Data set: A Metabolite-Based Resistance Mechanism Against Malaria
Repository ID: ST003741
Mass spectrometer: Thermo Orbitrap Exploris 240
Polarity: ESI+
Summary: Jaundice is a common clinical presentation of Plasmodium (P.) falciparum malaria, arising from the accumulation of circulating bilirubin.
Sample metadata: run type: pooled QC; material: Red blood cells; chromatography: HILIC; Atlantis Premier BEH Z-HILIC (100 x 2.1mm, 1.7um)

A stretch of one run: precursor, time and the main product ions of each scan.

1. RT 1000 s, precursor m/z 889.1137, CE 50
|mz|Rel. Int. (%)|
|:-:|:-:|
|223.0400|13|
|129.1022|48|
|120.0810|27|
|110.0711|100|

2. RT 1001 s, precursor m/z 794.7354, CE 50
|mz|Rel. Int. (%)|
|:-:|:-:|
|628.6308|49|
|190.0909|47|
|117.1534|45|
|110.0714|100|
|86.0965|82|
|84.0807|81|

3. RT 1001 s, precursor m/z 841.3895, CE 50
|mz|Rel. Int. (%)|
|:-:|:-:|
|828.9810|20|
|820.4863|41|
|813.4225|30|
|773.4207|23|
|772.4238|37|
|769.4319|21|
|768.4429|36|
|767.4413|93|
|750.4406|18|
|749.4451|23|
|728.9049|18|
|724.3984|19|
|693.3847|31|
|656.3658|24|
|655.3613|38|
|654.3552|100|
|637.3297|28|
|636.8409|21|
|593.3266|17|
|554.2942|28|
|553.3089|48|
|538.2243|28|
|467.1892|42|
|466.2762|22|
|445.2130|21|
|441.1942|17|

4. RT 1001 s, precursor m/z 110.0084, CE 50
|mz|Rel. Int. (%)|
|:-:|:-:|
|101.7156|58|
|86.9925|100|
|77.2772|62|
|68.9822|56|
|52.6875|56|
|45.4051|54|

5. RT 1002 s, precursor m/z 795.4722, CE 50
|mz|Rel. Int. (%)|
|:-:|:-:|
|181.9830|26|
|120.0807|59|
|110.0712|100|
|84.0807|27|

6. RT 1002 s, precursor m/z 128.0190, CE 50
|mz|Rel. Int. (%)|
|:-:|:-:|
|116.0632|25|
|82.0653|100|
|66.9849|22|

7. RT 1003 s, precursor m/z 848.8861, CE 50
|mz|Rel. Int. (%)|
|:-:|:-:|
|557.9951|100|
|410.9262|95|

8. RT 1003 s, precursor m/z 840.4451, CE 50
|mz|Rel. Int. (%)|
|:-:|:-:|
|834.8076|48|
|817.6121|81|
|803.8260|67|
|767.4491|100|

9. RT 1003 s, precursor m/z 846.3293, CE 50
|mz|Rel. Int. (%)|
|:-:|:-:|
|767.4460|94|
|599.3241|95|
|553.3134|100|

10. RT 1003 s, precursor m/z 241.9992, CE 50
|mz|Rel. Int. (%)|
|:-:|:-:|
|200.9725|100|
|151.9756|87|
|59.0720|70|
|54.0429|76|

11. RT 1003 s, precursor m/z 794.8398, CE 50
|mz|Rel. Int. (%)|
|:-:|:-:|
|398.3367|32|
|120.0814|37|
|110.0714|100|
|84.0806|61|

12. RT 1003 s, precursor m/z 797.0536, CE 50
|mz|Rel. Int. (%)|
|:-:|:-:|
|773.9152|28|
|772.4242|57|
|767.4432|100|
|750.4508|31|
|749.6472|29|
|731.3845|27|
|727.9063|36|
|693.8867|31|
|654.3611|95|
|637.3373|45|
|554.2906|28|
|553.3126|62|
|538.2252|38|
|535.3213|26|
|524.2468|46|
|513.2532|25|
|467.1862|41|
|427.7458|40|

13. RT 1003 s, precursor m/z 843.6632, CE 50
|mz|Rel. Int. (%)|
|:-:|:-:|
|767.4537|100|
|749.4384|36|
|708.3649|34|
|692.3861|38|
|654.3604|81|
|621.3499|36|
|473.5312|38|
|445.2056|38|
|412.2289|30|

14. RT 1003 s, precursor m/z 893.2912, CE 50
|mz|Rel. Int. (%)|
|:-:|:-:|
|881.9205|40|
|768.4332|39|
|767.4421|90|
|654.3561|100|
|553.3070|65|

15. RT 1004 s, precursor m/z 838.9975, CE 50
|mz|Rel. Int. (%)|
|:-:|:-:|
|129.1022|33|
|120.0810|29|
|110.0711|100|
|93.0441|12|

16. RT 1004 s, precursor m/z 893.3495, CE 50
|mz|Rel. Int. (%)|
|:-:|:-:|
|772.9276|39|
|767.4444|100|
|654.3610|71|
|543.4145|37|
|478.2059|43|

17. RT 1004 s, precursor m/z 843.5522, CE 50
|mz|Rel. Int. (%)|
|:-:|:-:|
|841.3358|100|
|840.2303|49|
|836.9664|42|
|820.6514|56|
|767.4351|60|
|677.3569|36|
|654.3555|86|
|615.2806|46|
|554.2684|41|
|474.2686|39|

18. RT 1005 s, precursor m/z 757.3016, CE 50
|mz|Rel. Int. (%)|
|:-:|:-:|
|654.3608|100|
|553.3105|46|
|467.1881|61|
|453.2080|56|

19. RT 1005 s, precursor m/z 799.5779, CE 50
|mz|Rel. Int. (%)|
|:-:|:-:|
|795.1641|59|
|783.6815|54|
|767.4362|53|
|654.3604|100|

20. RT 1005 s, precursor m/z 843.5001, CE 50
|mz|Rel. Int. (%)|
|:-:|:-:|
|824.8544|46|
|820.4807|54|
|806.4586|46|
|774.3780|61|
|768.4526|52|
|767.4396|64|
|750.4414|57|
|654.3546|100|
|553.3021|52|

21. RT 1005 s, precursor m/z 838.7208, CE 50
|mz|Rel. Int. (%)|
|:-:|:-:|
|141.1029|11|
|129.1023|36|
|120.0809|38|
|110.0712|100|

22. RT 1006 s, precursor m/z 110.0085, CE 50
|mz|Rel. Int. (%)|
|:-:|:-:|
|43.0622|100|

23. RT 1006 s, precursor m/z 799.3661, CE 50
|mz|Rel. Int. (%)|
|:-:|:-:|
|797.0695|100|
|767.4467|97|
|655.3663|64|
|654.3588|74|
|430.0965|63|

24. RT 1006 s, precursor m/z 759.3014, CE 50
|mz|Rel. Int. (%)|
|:-:|:-:|
|654.3568|100|
|597.3287|70|

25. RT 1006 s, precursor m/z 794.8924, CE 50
|mz|Rel. Int. (%)|
|:-:|:-:|
|239.4897|65|
|228.4297|73|
|225.7792|57|
|141.6853|53|
|122.6425|49|
|116.9014|45|
|110.0712|100|

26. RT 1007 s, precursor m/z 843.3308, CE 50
|mz|Rel. Int. (%)|
|:-:|:-:|
|799.9578|52|
|768.4463|54|
|767.4487|100|
|691.5655|58|
|662.3510|50|
|637.3198|51|
|609.3198|49|
|553.3120|69|

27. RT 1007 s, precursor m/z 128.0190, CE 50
|mz|Rel. Int. (%)|
|:-:|:-:|
|124.0629|20|
|119.9593|20|
|82.0649|100|
|63.9842|21|
|42.0294|21|

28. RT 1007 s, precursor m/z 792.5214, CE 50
|mz|Rel. Int. (%)|
|:-:|:-:|
|411.4176|81|
|233.1364|79|
|130.0790|89|
|110.0716|100|
|86.0963|76|

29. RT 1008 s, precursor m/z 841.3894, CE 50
|mz|Rel. Int. (%)|
|:-:|:-:|
|821.4890|21|
|820.4715|31|
|813.4292|20|
|807.4270|20|
|795.4202|22|
|789.4110|20|
|772.9267|20|
|772.4256|24|
|768.4460|47|
|767.4382|95|
|750.4345|21|
|749.4366|33|
|736.3945|19|
|656.3719|22|
|655.3604|34|
|654.3600|100|
|637.3294|29|
|620.8513|19|
|594.2994|20|
|593.3287|23|
|554.2954|25|
|553.3104|39|
|546.2585|20|
|538.2248|30|
|524.2462|29|
|467.1895|43|
|466.2780|27|
|445.2093|24|
|441.1916|20|
|400.1608|20|

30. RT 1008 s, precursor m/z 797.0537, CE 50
|mz|Rel. Int. (%)|
|:-:|:-:|
|775.4348|35|
|773.4235|39|
|772.4239|36|
|768.4489|45|
|767.4484|93|
|749.4413|67|
|737.4086|31|
|732.4109|25|
|693.8928|28|
|693.3743|41|
|655.3642|40|
|654.3614|100|
|637.3427|24|
|612.3805|32|
|575.3152|20|
|553.3109|60|
|538.2249|37|
|497.2154|21|
|467.1897|25|
|466.2803|40|
|412.2178|22|
|405.2278|27|

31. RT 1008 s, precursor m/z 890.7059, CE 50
|mz|Rel. Int. (%)|
|:-:|:-:|
|866.5092|43|
|821.4906|21|
|820.4826|32|
|813.4163|21|
|795.4141|25|
|772.9307|29|
|772.4313|25|
|768.4424|44|
|767.4412|79|
|760.4112|17|
|750.4385|23|
|749.4460|26|
|737.3998|20|
|726.3983|17|
|714.3653|19|
|693.3832|30|
|655.3672|20|
|654.3577|100|
|637.3360|28|
|553.3098|43|
|546.2572|27|
|538.2261|22|
|528.2455|19|
|524.2481|27|
|497.2170|25|
|484.2876|19|
|476.2594|19|
|467.1900|34|
|466.2752|22|
|441.1930|20|

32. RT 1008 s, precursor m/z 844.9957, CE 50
|mz|Rel. Int. (%)|
|:-:|:-:|
|842.5638|68|
|767.4351|92|
|693.3947|60|
|654.3578|100|
|513.4929|57|

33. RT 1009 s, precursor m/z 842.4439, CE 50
|mz|Rel. Int. (%)|
|:-:|:-:|
|836.4910|30|
|820.4640|34|
|813.4127|47|
|799.4371|33|
|795.4241|36|
|778.4191|32|
|777.4174|28|
|773.4180|33|
|772.4243|38|
|767.4453|100|
|737.4031|30|
|655.3710|34|
|654.3596|90|
|620.9786|26|
|593.8002|25|
|582.2936|30|
|553.3147|64|
|536.2724|27|
|477.2708|25|

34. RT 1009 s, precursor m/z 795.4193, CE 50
|mz|Rel. Int. (%)|
|:-:|:-:|
|129.1031|40|
|110.0715|75|
|86.0965|46|
|84.0809|100|

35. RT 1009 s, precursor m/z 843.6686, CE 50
|mz|Rel. Int. (%)|
|:-:|:-:|
|767.4393|63|
|716.8448|44|
|693.3823|40|
|654.3664|100|
|535.8441|33|
|467.1892|37|
|432.7272|35|
|412.2195|31|

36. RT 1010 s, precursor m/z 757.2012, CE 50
|mz|Rel. Int. (%)|
|:-:|:-:|
|749.4377|36|
|654.3599|100|
|639.3650|38|
|637.3369|33|
|632.3416|36|
|592.3362|35|
|553.3088|39|
|538.2241|31|
|497.2176|30|

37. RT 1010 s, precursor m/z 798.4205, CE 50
|mz|Rel. Int. (%)|
|:-:|:-:|
|796.0129|47|
|767.4424|100|
|741.3947|52|
|654.3613|78|
|612.3956|39|
|400.1565|39|

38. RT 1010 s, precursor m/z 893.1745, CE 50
|mz|Rel. Int. (%)|
|:-:|:-:|
|767.4449|100|
|728.8975|45|
|685.3870|69|
|654.3604|72|
|637.3379|50|
|615.6816|41|
|553.3071|48|
|467.1964|55|
|400.1562|64|

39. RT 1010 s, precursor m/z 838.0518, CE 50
|mz|Rel. Int. (%)|
|:-:|:-:|
|824.6375|28|
|641.7917|24|
|518.4786|32|
|486.0645|24|
|477.7115|24|
|167.0682|24|
|129.1031|32|
|110.0713|100|

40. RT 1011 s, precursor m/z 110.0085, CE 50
|mz|Rel. Int. (%)|
|:-:|:-:|
|83.8780|100|
|55.0759|95|
